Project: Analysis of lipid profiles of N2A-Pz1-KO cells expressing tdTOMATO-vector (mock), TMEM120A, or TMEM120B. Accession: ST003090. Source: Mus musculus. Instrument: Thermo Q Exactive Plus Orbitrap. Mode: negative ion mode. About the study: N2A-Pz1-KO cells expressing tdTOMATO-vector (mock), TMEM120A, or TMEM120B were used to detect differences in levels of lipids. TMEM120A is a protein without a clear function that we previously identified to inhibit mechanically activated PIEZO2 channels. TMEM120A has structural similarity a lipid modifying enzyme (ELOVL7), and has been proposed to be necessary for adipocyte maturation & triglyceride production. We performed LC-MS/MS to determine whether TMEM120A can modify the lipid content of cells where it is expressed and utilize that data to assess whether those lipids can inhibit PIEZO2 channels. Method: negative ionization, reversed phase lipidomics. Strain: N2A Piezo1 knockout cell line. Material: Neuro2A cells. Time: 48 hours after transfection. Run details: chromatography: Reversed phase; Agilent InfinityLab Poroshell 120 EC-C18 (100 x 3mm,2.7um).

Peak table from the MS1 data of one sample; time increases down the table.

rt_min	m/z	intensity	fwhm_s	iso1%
11.42	894.585	2.1e5	5	-
11.42	921.498	1.8e5	11	-
11.42	264.033	1.4e5	12	-
11.43	220.027	6.7e5	8	-
11.43	432.260	3.9e5	12	-
11.43	768.542	3.3e5	10	-
11.43	429.268	3.2e5	7	-
11.43	393.258	2.5e5	7	-
11.43	305.048	2.3e5	9	-
11.43	669.489	1.9e5	8	-
11.44	430.264	6.9e5	9	-
11.44	433.256	5.2e5	8	-
11.44	474.271	3.9e5	7	-
11.44	413.222	3.2e5	15	-
11.44	266.151	2.9e5	8	-
11.44	234.026	2.4e5	7	-
11.46	502.245	4.2e5	7	-
11.46	430.870	2.6e5	13	-
11.46	220.990	1.5e5	12	-
11.47	698.466	5.3e5	7	-
11.47	811.679	4.9e5	11	-
11.47	255.252	4.5e5	11	-
11.47	440.338	3.6e5	9	-
11.47	535.461	3.4e5	11	-
11.47	428.873	3.3e5	16	-
11.47	422.213	2.0e5	16	-
11.49	779.466	4.3e5	12	-
11.49	313.191	2.6e5	13	-
11.49	698.363	2.1e5	12	-
11.49	459.380	1.3e5	7	-
11.50	361.264	6.3e5	14	-
11.50	661.438	3.5e5	12	-
11.50	288.030	3.1e5	10	-
11.50	597.557	2.9e5	6	-
11.50	481.254	1.8e5	5	-
11.51	401.338	6.6e5	12	-
11.51	393.277	2.9e5	9	-
11.51	403.304	2.9e5	15	-
11.51	957.523	2.6e5	6	-
11.51	254.221	1.5e5	7	-
11.53	611.573	3.1e5	7	-
11.53	395.194	2.5e5	8	-
11.53	544.532	2.2e5	7	-
11.55	287.286	4.5e5	12	-
11.55	370.295	3.4e5	12	-
11.55	583.470	2.5e5	12	-
11.55	411.279	1.4e5	12	-
11.57	639.557	4.4e5	6	-
11.57	294.252	2.5e5	12	-
11.57	401.236	2.2e5	8	-
11.57	946.719	1.5e5	9	-
11.57	340.203	1.3e5	5	-
11.58	317.225	7.1e5	10	17
11.58	282.243	4.1e5	5	-
11.58	351.186	3.2e5	9	-
11.58	419.283	2.4e5	12	-
11.58	596.429	2.4e5	12	-
11.58	284.255	2.2e5	13	-
11.58	456.280	2.2e5	9	-
11.58	724.481	2.2e5	5	-
11.58	444.341	2.0e5	12	-
11.58	769.545	1.7e5	8	-
11.60	421.243	4.8e5	13	-
11.60	366.226	4.5e5	17	-
11.60	410.276	4.0e5	13	-
11.60	349.236	3.4e5	9	-
11.60	637.589	2.5e5	8	-
11.60	655.421	2.4e5	11	-
11.60	353.183	1.9e5	9	-
11.60	341.225	1.8e5	11	-
11.60	563.493	1.6e5	8	-
11.61	355.264	6.9e5	12	-
11.61	371.328	3.3e5	10	-
11.61	327.254	3.0e5	10	-
11.61	414.269	2.3e5	16	-
11.61	768.542	2.1e5	7	-
11.61	345.281	1.6e5	12	-
11.61	350.310	1.5e5	10	-
11.61	391.309	1.5e5	11	-
11.61	402.341	1.5e5	13	-
11.61	592.530	1.4e5	7	-
11.61	392.255	1.4e5	8	-
11.62	443.338	5.9e5	14	-
11.62	496.437	4.3e5	11	39
11.62	723.477	3.9e5	8	-
11.62	401.289	3.1e5	6	-
11.62	457.276	2.4e5	9	-
11.62	651.604	2.2e5	7	-
11.62	435.259	1.7e5	13	-
11.62	469.254	1.7e5	14	-
11.62	327.290	1.4e5	11	-
11.62	488.894	1.4e5	10	-
11.62	459.272	1.3e5	7	-
11.62	428.324	1.0e5	17	-
11.62	806.557	1.0e5	12	-
11.64	749.495	5.5e5	12	-
11.64	385.280	5.5e5	13	23
11.64	609.486	4.6e5	8	49
11.64	379.225	4.5e5	12	-
11.64	339.207	4.0e5	14	-
